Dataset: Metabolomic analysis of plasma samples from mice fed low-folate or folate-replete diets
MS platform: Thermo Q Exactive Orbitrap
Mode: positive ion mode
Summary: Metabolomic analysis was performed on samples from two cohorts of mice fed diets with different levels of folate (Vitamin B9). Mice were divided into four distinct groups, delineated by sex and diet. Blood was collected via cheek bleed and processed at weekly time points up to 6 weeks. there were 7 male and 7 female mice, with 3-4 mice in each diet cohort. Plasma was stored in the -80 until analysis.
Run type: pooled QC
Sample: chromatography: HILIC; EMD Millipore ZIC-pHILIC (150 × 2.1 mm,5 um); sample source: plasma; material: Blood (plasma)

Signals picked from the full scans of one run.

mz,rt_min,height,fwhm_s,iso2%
181.026,2.48,1.2e6,9,-
138.091,2.50,1.2e6,6,-
144.982,2.60,3.5e6,19,-
151.097,2.66,1.0e7,13,-
194.081,2.66,4.7e6,30,-
168.123,2.66,1.5e6,14,-
204.087,2.68,2.6e6,34,-
85.076,2.70,3.6e6,5,-
112.087,2.70,1.6e6,86,-
126.103,2.70,1.2e6,5,-
253.191,2.74,2.3e6,23,-
85.076,2.77,1.4e6,6,-
144.982,2.81,3.3e6,6,-
149.117,2.81,1.4e6,20,-
118.086,2.81,1.2e6,181,-
202.180,2.83,1.5e8,18,1
144.982,2.89,3.9e6,5,-
123.055,3.01,6.5e7,11,-
142.123,3.01,4.2e6,8,-
400.115,3.03,1.8e6,33,-
125.096,3.03,1.2e6,10,-
154.050,3.05,2.8e6,12,-
125.071,3.05,1.9e6,12,-
171.113,3.07,2.8e6,101,-
136.039,3.07,2.2e6,13,-
190.050,3.07,1.2e6,17,-
142.123,3.11,5.8e6,6,-
239.175,3.11,4.2e6,21,-
246.170,3.11,3.5e6,25,-
430.126,3.11,2.9e6,31,-
247.108,3.15,2.1e6,18,-
153.066,3.17,1.1e7,18,1
124.087,3.17,2.9e6,20,-
170.118,3.19,1.7e7,29,-
153.091,3.19,1.6e6,29,-
85.076,3.21,1.9e6,5,-
125.096,3.23,1.7e6,17,-
142.123,3.25,6.2e6,17,-
188.128,3.25,4.3e6,29,-
125.071,3.25,2.7e6,12,-
148.097,3.27,6.7e6,13,-
124.112,3.27,3.7e6,23,-
210.110,3.27,1.8e6,27,-
130.086,3.29,1.4e7,14,-
125.071,3.47,2.7e6,13,-
134.081,3.51,2.4e7,13,-
106.086,3.51,7.2e6,13,-
88.076,3.51,1.5e6,25,-
116.071,3.53,8.4e6,13,-
154.061,3.55,1.4e6,19,65
85.076,3.63,2.1e6,5,-
121.040,3.67,2.3e6,16,-
139.050,3.67,1.5e6,17,-
232.154,3.71,1.7e7,26,-
112.087,3.71,1.5e6,60,-
150.113,3.75,1.3e6,22,-
156.102,3.83,3.6e6,7,-
150.055,3.83,1.5e6,14,-
168.066,3.85,1.7e6,14,-
85.076,3.87,1.4e6,5,-
134.060,4.05,5.6e6,12,-
174.113,4.11,2.4e6,27,-
156.102,4.13,7.5e6,25,-
128.107,4.15,2.7e6,26,-
139.075,4.15,2.2e6,27,-
124.087,4.17,3.3e6,68,-
197.129,4.17,1.4e6,24,-
85.076,4.33,2.2e6,5,-
114.055,4.35,3.9e6,19,-
139.050,4.37,7.9e6,16,-
177.095,4.37,2.9e6,7,-
84.044,4.48,1.4e6,6,-
124.087,4.52,3.0e6,7,-
114.055,4.52,1.8e6,8,-
130.050,4.58,1.2e7,26,-
125.071,4.58,2.9e6,18,-
130.086,4.60,5.3e6,18,-
84.044,4.62,2.0e6,16,-
176.092,4.64,7.1e7,26,1
258.170,4.64,1.1e7,14,1
114.066,4.66,5.9e7,16,-
166.072,4.66,1.9e6,18,-
159.065,4.66,1.5e6,24,-
117.085,4.68,3.0e7,16,-
218.139,4.68,1.6e7,24,1
85.076,4.72,2.2e6,5,-
220.118,4.76,7.0e6,32,-
162.076,4.82,2.7e6,16,-
73.065,4.82,1.9e6,130,-
149.117,4.82,1.6e6,135,-
121.084,4.84,3.8e6,8,-
124.087,4.84,3.6e6,24,-
226.082,4.84,2.7e6,18,-
130.050,4.90,2.1e6,7,-
158.118,4.92,8.1e6,20,-
171.113,4.92,2.6e6,61,-
124.087,5.00,2.8e6,33,-
125.071,5.00,2.4e6,6,-
118.065,5.00,2.1e6,18,12
131.049,5.00,1.4e6,11,-
166.086,5.02,9.3e7,18,-
120.081,5.02,8.7e7,18,-
212.095,5.02,6.9e7,193,1
834.092,5.02,2.0e6,45,-
229.155,5.02,1.8e6,24,-
111.081,5.02,1.6e6,18,-
149.060,5.02,1.5e6,18,-
176.113,5.04,4.5e7,18,-
129.105,5.04,4.4e7,18,-
128.101,5.04,3.1e6,18,-
413.137,5.04,1.7e6,21,-
103.054,5.04,1.6e6,15,-
834.426,5.04,1.1e6,45,-
175.110,5.06,3.4e6,18,-
829.084,5.06,1.3e6,44,-
828.751,5.08,2.5e6,52,-
142.086,5.08,1.6e6,8,19
125.071,5.10,2.7e6,7,-
827.748,5.14,4.6e6,54,-
214.091,5.16,3.2e6,192,-
171.113,5.16,2.9e6,39,-
833.423,5.16,1.7e6,45,-
120.102,5.18,4.3e6,11,-
121.084,5.20,3.1e6,8,-
142.086,5.22,2.2e6,8,-
125.060,5.26,1.3e6,26,-
142.086,5.28,2.2e6,11,-
125.071,5.30,2.7e6,13,-
149.023,5.30,1.5e6,38,-
112.051,5.38,6.7e6,16,8
125.071,5.44,2.8e6,15,-
95.060,5.44,1.1e6,60,-
86.096,5.48,3.9e6,4,-
86.096,5.56,1.5e7,6,-
92.110,5.56,2.3e6,6,-
262.165,5.56,1.2e6,21,-
102.066,5.56,1.1e6,7,-
124.087,5.58,2.5e6,12,-
144.102,5.62,2.1e7,18,-
145.105,5.62,1.6e6,18,-
102.066,5.64,1.2e6,9,-
86.096,5.69,3.1e7,8,-
92.110,5.73,6.0e6,10,-
132.102,5.75,7.3e7,14,1
76.076,5.75,1.2e7,5,-
87.100,5.75,1.7e6,12,-
209.092,5.75,1.5e6,17,-
247.166,5.79,2.0e6,301,-
871.780,5.79,1.7e6,13,-
76.076,5.81,1.6e7,6,-
872.114,5.83,1.2e6,15,-
171.113,5.85,3.1e6,35,-
125.071,5.85,2.4e6,14,-
76.076,5.87,2.1e7,13,-
151.144,5.89,1.4e6,14,-
835.410,5.89,1.3e6,24,-
202.119,5.93,2.3e6,19,84
204.123,5.96,2.4e8,17,1
145.050,5.96,1.2e6,19,-
85.028,5.98,2.1e6,16,-
149.023,6.00,1.6e6,666,-
162.076,6.02,7.4e6,15,-
92.110,6.04,7.3e6,7,-
144.982,6.04,5.3e6,35,-
125.071,6.04,2.4e6,37,-
130.086,6.06,1.8e6,35,-
124.087,6.08,4.9e6,29,-
827.748,6.08,4.3e6,39,-
168.077,6.08,1.3e6,16,-
271.140,6.08,1.2e6,21,-
193.155,6.08,1.2e6,15,-
118.081,6.08,1.1e6,18,-
785.587,6.08,1.1e6,102,-
760.582,6.10,4.5e6,103,-
871.445,6.10,1.2e6,12,-
132.102,6.12,6.5e7,18,-
118.086,6.14,3.3e8,7,-
86.096,6.14,3.6e7,6,-
139.119,6.14,2.0e7,16,-
92.110,6.14,1.0e7,13,-
811.603,6.14,1.5e6,87,-
291.070,6.16,1.0e7,18,-
307.044,6.18,3.9e6,18,9
150.058,6.18,3.8e6,4,-
559.150,6.18,1.8e6,13,-
118.086,6.20,3.8e8,8,-
137.046,6.20,6.5e7,18,-
269.088,6.20,8.1e6,19,-
119.083,6.20,1.4e6,14,-
235.165,6.22,2.0e6,11,-
119.090,6.24,2.1e7,14,-
198.087,6.26,3.9e6,18,-
473.178,6.28,2.8e6,13,-
123.055,6.28,1.6e6,6,-
834.599,6.28,1.4e6,100,-
141.066,6.30,3.7e6,5,-
144.081,6.34,4.3e6,6,-
248.149,6.34,2.7e6,18,-
138.049,6.36,1.4e7,16,-
104.053,6.36,9.7e6,7,4
